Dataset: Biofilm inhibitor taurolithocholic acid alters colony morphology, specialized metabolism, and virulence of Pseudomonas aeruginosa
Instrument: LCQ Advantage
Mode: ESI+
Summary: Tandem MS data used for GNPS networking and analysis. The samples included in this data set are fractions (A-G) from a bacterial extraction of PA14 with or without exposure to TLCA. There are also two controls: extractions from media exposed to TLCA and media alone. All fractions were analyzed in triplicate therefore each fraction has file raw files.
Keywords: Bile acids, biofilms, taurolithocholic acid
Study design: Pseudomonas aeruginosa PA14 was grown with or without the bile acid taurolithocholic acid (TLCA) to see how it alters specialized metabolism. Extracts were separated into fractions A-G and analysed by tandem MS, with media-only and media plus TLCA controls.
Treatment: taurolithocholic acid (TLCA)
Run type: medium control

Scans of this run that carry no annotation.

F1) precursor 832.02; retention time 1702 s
831.85 / 999; 298.55 / 469; 502.94 / 304; 730.12 / 260;
354.64 / 246; 539.80 / 223; 579.82 / 206; 578.28 / 202;
440.74 / 167; 344.71 / 165; 461.79 / 146; 504.27 / 104;
639.96 / 103; 756.52 / 97

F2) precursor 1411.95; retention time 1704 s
1257.40 / 999; 1069.29 / 963; 786.81 / 861; 1411.76 / 589;
1024.66 / 389; 1250.84 / 298; 718.36 / 267; 1235.84 / 265;
799.98 / 255; 809.27 / 238; 791.90 / 197; 1377.32 / 115;
1326.07 / 107; 1342.60 / 53

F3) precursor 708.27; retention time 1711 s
708.13 / 999; 513.27 / 377; 602.22 / 342; 495.29 / 315;
474.81 / 225; 544.90 / 150; 566.05 / 130; 571.81 / 110;
452.69 / 109; 334.02 / 103; 577.27 / 102; 258.72 / 99;
551.09 / 88; 356.83 / 87

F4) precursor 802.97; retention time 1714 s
304.69 / 999; 784.30 / 935; 774.01 / 681; 778.87 / 639;
745.02 / 583; 787.86 / 551; 502.09 / 465; 737.02 / 425;
448.25 / 385; 595.71 / 372; 481.12 / 332; 561.80 / 316;
705.31 / 310; 494.77 / 302

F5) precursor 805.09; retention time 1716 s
414.06 / 999; 412.99 / 896; 609.18 / 48; 744.44 / 38;
767.15 / 32; 710.02 / 31; 805.15 / 31; 796.88 / 28;
656.81 / 26; 776.40 / 26; 300.87 / 25; 698.55 / 25;
691.26 / 24

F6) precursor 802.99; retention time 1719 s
802.99 / 999; 588.23 / 731; 784.23 / 447; 557.43 / 398;
793.32 / 306; 729.39 / 240; 686.04 / 222; 544.97 / 152;
706.29 / 124; 344.91 / 113; 787.89 / 107; 640.82 / 105;
355.71 / 97; 713.73 / 96

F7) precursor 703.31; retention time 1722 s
590.96 / 999; 703.17 / 399; 590.10 / 363; 478.88 / 108;
588.99 / 92; 622.34 / 48; 506.76 / 39; 621.66 / 32;
492.98 / 31; 442.55 / 30; 606.11 / 29; 312.76 / 26;
602.79 / 25; 510.17 / 25

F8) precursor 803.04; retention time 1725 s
803.18 / 999; 312.64 / 561; 445.80 / 537; 629.02 / 377;
537.93 / 368; 274.02 / 324; 728.70 / 282; 784.93 / 278;
719.70 / 265; 782.32 / 248; 756.86 / 198; 674.10 / 197;
402.90 / 190; 691.21 / 175

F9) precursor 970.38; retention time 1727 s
970.62 / 999; 736.21 / 457; 942.26 / 383; 716.12 / 211;
773.24 / 190; 537.96 / 129; 735.48 / 104; 715.17 / 97;
926.42 / 87; 549.96 / 84; 609.08 / 69; 489.03 / 64;
581.22 / 63; 489.86 / 55

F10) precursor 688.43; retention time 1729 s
688.29 / 999; 362.76 / 345; 443.26 / 230; 670.15 / 142;
403.30 / 113; 522.79 / 104; 432.38 / 93; 291.77 / 87;
574.92 / 86; 500.82 / 74; 510.91 / 73; 573.59 / 68;
575.99 / 66; 358.40 / 65

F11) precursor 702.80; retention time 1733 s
589.95 / 999; 588.94 / 331; 591.04 / 280; 477.03 / 205;
477.86 / 182; 442.10 / 74; 517.21 / 62; 412.90 / 48;
621.21 / 40; 630.80 / 35; 515.19 / 33; 601.05 / 32;
330.57 / 30; 548.75 / 30

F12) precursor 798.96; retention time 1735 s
799.28 / 999; 763.96 / 424; 642.47 / 319; 670.01 / 295;
782.56 / 231; 605.84 / 230; 651.16 / 230; 610.65 / 229;
752.83 / 225; 760.00 / 218; 733.82 / 201; 691.18 / 197;
787.78 / 175; 706.92 / 172

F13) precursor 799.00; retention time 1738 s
799.28 / 999; 795.49 / 352; 561.16 / 317; 753.56 / 315;
687.40 / 238; 386.29 / 224; 559.70 / 208; 745.49 / 175;
780.27 / 168; 702.23 / 165; 371.29 / 163; 564.44 / 133;
785.16 / 128; 726.01 / 127

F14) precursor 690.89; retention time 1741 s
560.09 / 999; 658.37 / 739; 202.90 / 692; 575.33 / 649;
663.42 / 468; 489.21 / 397; 659.49 / 278; 578.82 / 273;
537.39 / 258; 664.60 / 254; 565.15 / 228; 635.08 / 214;
244.40 / 119; 577.11 / 116

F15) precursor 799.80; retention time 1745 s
728.16 / 999; 798.26 / 993; 789.34 / 410; 468.53 / 402;
748.49 / 359; 749.86 / 350; 715.17 / 304; 686.44 / 267;
737.22 / 259; 786.69 / 236; 641.99 / 225; 781.52 / 221;
603.83 / 207; 456.68 / 194

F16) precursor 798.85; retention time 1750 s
798.49 / 999; 799.22 / 265; 670.06 / 202; 780.75 / 193;
493.79 / 182; 701.39 / 180; 683.49 / 158; 770.83 / 149;
763.25 / 146; 753.84 / 126; 789.29 / 113; 766.68 / 110;
673.83 / 102; 781.77 / 99

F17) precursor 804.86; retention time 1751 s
414.00 / 999; 412.97 / 915; 708.24 / 117; 805.18 / 55;
686.05 / 45; 761.02 / 28; 401.76 / 26; 661.25 / 26;
692.02 / 26; 773.01 / 25; 786.18 / 23; 772.04 / 20

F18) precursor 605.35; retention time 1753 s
549.05 / 999; 595.02 / 942; 493.01 / 533; 605.11 / 367;
437.15 / 158; 596.06 / 144; 306.29 / 143; 415.21 / 134;
481.52 / 131; 588.53 / 122; 370.52 / 117; 363.03 / 115;
425.72 / 110; 559.07 / 107

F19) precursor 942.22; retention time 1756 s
685.28 / 999; 942.56 / 727; 923.26 / 494; 745.48 / 196;
667.25 / 161; 905.19 / 151; 551.23 / 142; 891.60 / 119;
721.49 / 107; 642.99 / 86; 715.93 / 84; 607.27 / 81;
823.24 / 77; 733.98 / 76

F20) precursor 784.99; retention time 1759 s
672.17 / 999; 756.70 / 719; 748.09 / 530; 279.06 / 409;
764.61 / 403; 767.17 / 358; 517.20 / 330; 741.29 / 327;
604.72 / 300; 702.67 / 300; 638.15 / 279; 696.04 / 262;
712.75 / 251; 771.71 / 175

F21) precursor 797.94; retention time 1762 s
732.65 / 999; 798.08 / 852; 786.85 / 843; 776.47 / 808;
765.16 / 640; 763.47 / 633; 596.14 / 622; 709.73 / 597;
779.38 / 576; 792.99 / 501; 639.76 / 472; 572.26 / 447;
780.29 / 429; 744.99 / 427

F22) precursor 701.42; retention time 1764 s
588.92 / 999; 701.08 / 245; 476.83 / 210; 683.30 / 32;
506.20 / 25; 504.53 / 22; 639.01 / 20

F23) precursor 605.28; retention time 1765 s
594.90 / 999; 492.97 / 975; 549.10 / 894; 418.31 / 488;
409.92 / 335; 369.52 / 204; 482.78 / 203; 436.81 / 108;
562.87 / 101; 361.75 / 77; 590.92 / 74; 493.87 / 71;
359.01 / 66; 304.91 / 59

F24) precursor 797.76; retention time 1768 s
540.92 / 999; 465.55 / 921; 781.36 / 860; 669.90 / 667;
697.92 / 661; 663.37 / 617; 751.41 / 615; 501.29 / 562;
326.84 / 524; 638.66 / 479; 779.51 / 440; 551.36 / 373;
522.88 / 365; 778.82 / 315

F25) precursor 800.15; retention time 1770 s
800.46 / 999; 786.98 / 272; 780.71 / 217; 542.79 / 213;
713.04 / 155; 512.68 / 151; 422.89 / 142; 652.30 / 126;
680.85 / 121; 782.59 / 118; 781.74 / 117; 609.22 / 112;
626.60 / 104; 784.83 / 99

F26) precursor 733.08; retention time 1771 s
605.69 / 999; 543.96 / 431; 733.43 / 367; 620.03 / 181;
587.90 / 156; 620.88 / 136; 310.01 / 131; 616.74 / 106;
548.68 / 106; 507.82 / 105; 568.39 / 102; 607.96 / 100;
418.47 / 84; 638.68 / 80

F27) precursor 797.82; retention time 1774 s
665.76 / 999; 779.39 / 723; 298.79 / 695; 602.05 / 645;
409.28 / 538; 679.11 / 469; 669.15 / 454; 699.24 / 397;
368.22 / 378; 765.24 / 333; 755.86 / 331; 415.00 / 249;
777.76 / 243; 798.16 / 231

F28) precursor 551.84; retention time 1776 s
312.65 / 999; 330.62 / 341; 312.02 / 221; 313.62 / 141;
294.97 / 127; 311.40 / 117; 329.42 / 116; 328.52 / 94;
386.94 / 85; 310.17 / 82; 379.88 / 66; 344.93 / 59;
496.18 / 58; 438.87 / 57

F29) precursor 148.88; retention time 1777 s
116.59 / 999; 134.74 / 347; 148.75 / 230; 90.86 / 75;
130.76 / 55; 138.60 / 55; 146.39 / 48; 133.88 / 46;
114.98 / 34; 85.12 / 27; 117.42 / 23

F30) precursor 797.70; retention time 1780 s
556.81 / 999; 479.38 / 822; 595.11 / 636; 761.37 / 433;
780.10 / 381; 655.06 / 367; 677.37 / 356; 601.79 / 343;
558.90 / 302; 725.91 / 250; 705.44 / 248; 633.43 / 241;
670.20 / 233; 663.11 / 178

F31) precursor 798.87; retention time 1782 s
798.48 / 999; 718.31 / 248; 691.66 / 242; 595.95 / 179;
503.19 / 175; 475.44 / 165; 731.61 / 132; 750.53 / 127;
524.41 / 110; 688.01 / 97; 668.97 / 90; 768.37 / 78;
603.16 / 72; 796.58 / 70

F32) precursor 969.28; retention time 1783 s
969.61 / 999; 735.23 / 493; 967.55 / 434; 941.36 / 310;
901.22 / 219; 715.14 / 186; 608.19 / 113; 489.01 / 111;
772.33 / 109; 951.36 / 94; 538.21 / 94; 550.07 / 72;
580.10 / 70; 925.44 / 65

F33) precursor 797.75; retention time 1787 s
784.31 / 999; 779.09 / 946; 754.49 / 886; 761.54 / 863;
648.81 / 430; 694.35 / 354; 616.94 / 353; 439.75 / 347;
512.58 / 330; 504.82 / 321; 723.27 / 278; 483.08 / 272;
780.21 / 221; 768.65 / 221

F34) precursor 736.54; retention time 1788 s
736.37 / 999; 715.24 / 686; 608.62 / 662; 677.57 / 503;
556.69 / 392; 726.96 / 373; 692.93 / 369; 522.54 / 282;
249.00 / 263; 550.00 / 258; 489.94 / 254; 592.58 / 251;
563.44 / 227; 609.26 / 221

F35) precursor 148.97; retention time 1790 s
116.48 / 999; 148.98 / 428; 134.42 / 354; 102.18 / 152;
84.76 / 54; 104.91 / 54; 131.61 / 51

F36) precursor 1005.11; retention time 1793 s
1005.46 / 999; 596.41 / 241; 969.57 / 37

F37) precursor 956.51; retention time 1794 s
956.32 / 999; 844.06 / 570; 954.81 / 436; 937.31 / 317;
768.85 / 263; 888.05 / 237; 902.61 / 223; 838.63 / 190;
938.20 / 184; 681.37 / 183; 699.06 / 171; 877.56 / 147;
590.07 / 145; 884.73 / 144

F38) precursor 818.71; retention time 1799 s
684.06 / 999; 758.14 / 820; 406.69 / 491; 523.65 / 403;
804.01 / 387; 749.36 / 296; 657.66 / 274; 790.08 / 244;
658.63 / 231; 406.08 / 197; 757.35 / 196; 809.32 / 180;
476.18 / 161; 717.81 / 125

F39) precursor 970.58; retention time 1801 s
970.61 / 999; 736.22 / 339; 942.35 / 332; 735.26 / 123;
716.12 / 118; 608.11 / 106; 902.38 / 85; 603.14 / 78;
926.51 / 77; 489.04 / 76; 609.24 / 70; 773.19 / 62;
772.18 / 54; 952.34 / 50
